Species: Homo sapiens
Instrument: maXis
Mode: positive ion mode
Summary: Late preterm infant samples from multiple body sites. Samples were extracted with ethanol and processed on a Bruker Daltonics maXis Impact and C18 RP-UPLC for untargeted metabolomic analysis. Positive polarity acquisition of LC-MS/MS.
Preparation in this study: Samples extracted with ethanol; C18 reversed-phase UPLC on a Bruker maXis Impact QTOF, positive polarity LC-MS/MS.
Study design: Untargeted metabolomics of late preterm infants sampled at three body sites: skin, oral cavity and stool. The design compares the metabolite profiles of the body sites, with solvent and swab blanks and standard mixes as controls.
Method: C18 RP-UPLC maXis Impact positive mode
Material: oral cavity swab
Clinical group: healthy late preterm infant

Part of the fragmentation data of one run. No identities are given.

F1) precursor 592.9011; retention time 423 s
strong (>30%): 89.064 121.070 133.092 177.119 247.216 291.244
medium (5-30%): 102.073 147.088 165.098 407.220

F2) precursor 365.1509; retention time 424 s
strong (>30%): 365.151
medium (5-30%): 105.038 243.108
weak (<5%): 93.076 133.093 147.124 149.066 163.085 215.028

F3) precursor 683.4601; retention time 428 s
strong (>30%): 683.462
medium (5-30%): 365.152 366.155
weak (<5%): 89.064 133.092 144.083 177.121 337.121 338.124 369.189

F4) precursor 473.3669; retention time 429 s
strong (>30%): 473.370
medium (5-30%): 427.346
weak (<5%): 89.063 121.072 177.120 340.294 381.336 382.338 428.344 471.330

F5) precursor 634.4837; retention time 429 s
strong (>30%): 89.065 133.093 177.123 247.218 291.248 337.121
medium (5-30%): 121.071 165.101 338.125 617.458

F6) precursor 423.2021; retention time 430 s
strong (>30%): 301.159 423.202
medium (5-30%): 302.164 371.233 420.303 421.309
weak (<5%): 105.040 163.087 181.002 353.221

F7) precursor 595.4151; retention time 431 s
strong (>30%): 595.415
medium (5-30%): 133.094 149.069 163.085
weak (<5%): 89.065 105.040 121.072 177.123 592.384 593.393

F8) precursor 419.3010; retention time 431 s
strong (>30%): 419.301
medium (5-30%): 105.040 163.085 301.158
weak (<5%): 142.068 164.087 293.152 333.189 353.218 371.231

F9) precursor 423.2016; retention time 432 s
strong (>30%): 301.157 423.202
medium (5-30%): 371.232 420.305 421.310
weak (<5%): 105.037 181.001 302.165 353.219 372.238

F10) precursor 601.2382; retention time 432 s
strong (>30%): 601.238
medium (5-30%): 233.092 381.116 382.120
weak (<5%): 89.066 133.094 234.095 365.159 479.195 599.393

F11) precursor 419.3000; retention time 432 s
strong (>30%): 419.301
medium (5-30%): 105.040 163.085
weak (<5%): 142.068 151.012 169.024 293.152 301.157 353.217 371.233

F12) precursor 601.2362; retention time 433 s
strong (>30%): 601.237
medium (5-30%): 233.091 381.115 479.193
weak (<5%): 89.065 133.094 234.095 382.119 480.196 599.388

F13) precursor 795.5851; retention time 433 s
strong (>30%): 795.586
weak (<5%): 89.065 133.092 177.121 792.641 793.563 794.017

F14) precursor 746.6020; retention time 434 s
strong (>30%): 89.065 133.093 177.122 746.603
medium (5-30%): 85.106 113.139 221.150 315.307 729.576 730.582

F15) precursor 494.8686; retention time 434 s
strong (>30%): 71.090 85.105 89.066 133.093 177.121 233.085 251.093 333.202 493.271
medium (5-30%): 492.328

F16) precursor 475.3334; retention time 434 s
strong (>30%): 472.324 472.825 473.370 475.333
medium (5-30%): 89.065 133.093
weak (<5%): 177.125 289.177 449.185

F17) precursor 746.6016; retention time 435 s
strong (>30%): 89.065 133.094 177.122 746.602
medium (5-30%): 85.106 117.097 221.150 315.305 729.573 730.575

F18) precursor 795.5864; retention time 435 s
strong (>30%): 795.586
weak (<5%): 89.065 133.093 177.121 792.635 793.015 793.511 793.571

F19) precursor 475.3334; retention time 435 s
strong (>30%): 472.323 473.370 475.333
medium (5-30%): 89.065 133.094 154.094 472.824

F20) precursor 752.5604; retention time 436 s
strong (>30%): 752.562
weak (<5%): 133.093 749.485

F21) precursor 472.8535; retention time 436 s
strong (>30%): 71.090 89.065 133.094 142.094 154.095 177.123 221.058 239.070 251.093 471.352

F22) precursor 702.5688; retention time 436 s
strong (>30%): 89.065 133.093 177.121 702.569
medium (5-30%): 85.105 117.097 221.149 365.153 685.541 686.544

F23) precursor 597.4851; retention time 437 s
strong (>30%): 89.065 133.093 149.067 177.122 381.114 595.408
medium (5-30%): 163.084 221.150 233.090 479.192

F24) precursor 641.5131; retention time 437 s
strong (>30%): 89.064 133.092 177.121 639.439
medium (5-30%): 85.105 111.122 121.073 127.155 221.148 639.918

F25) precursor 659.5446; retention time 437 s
strong (>30%): 89.065 133.093 177.121
medium (5-30%): 85.106 154.094 221.149 459.303 482.408 641.514 659.542

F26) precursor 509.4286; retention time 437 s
strong (>30%): 89.064 133.092 507.353
medium (5-30%): 71.090 85.106 99.124 177.122 283.189 327.218 340.234

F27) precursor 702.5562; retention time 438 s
strong (>30%): 89.063 133.090 177.118 702.556
medium (5-30%): 85.105 113.137 221.146 315.300 365.148 685.530

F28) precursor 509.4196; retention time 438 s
strong (>30%): 85.104 89.063 133.090 177.118 507.345
medium (5-30%): 71.089 83.090 221.144 327.211 333.200

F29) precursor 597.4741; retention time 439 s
strong (>30%): 89.062 133.090 177.118
medium (5-30%): 85.104 134.093 149.065 221.144 233.085 381.106 595.398

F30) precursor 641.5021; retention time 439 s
strong (>30%): 89.062 133.090 177.118
medium (5-30%): 85.105 117.096 127.152 134.094 221.146 315.301 639.421
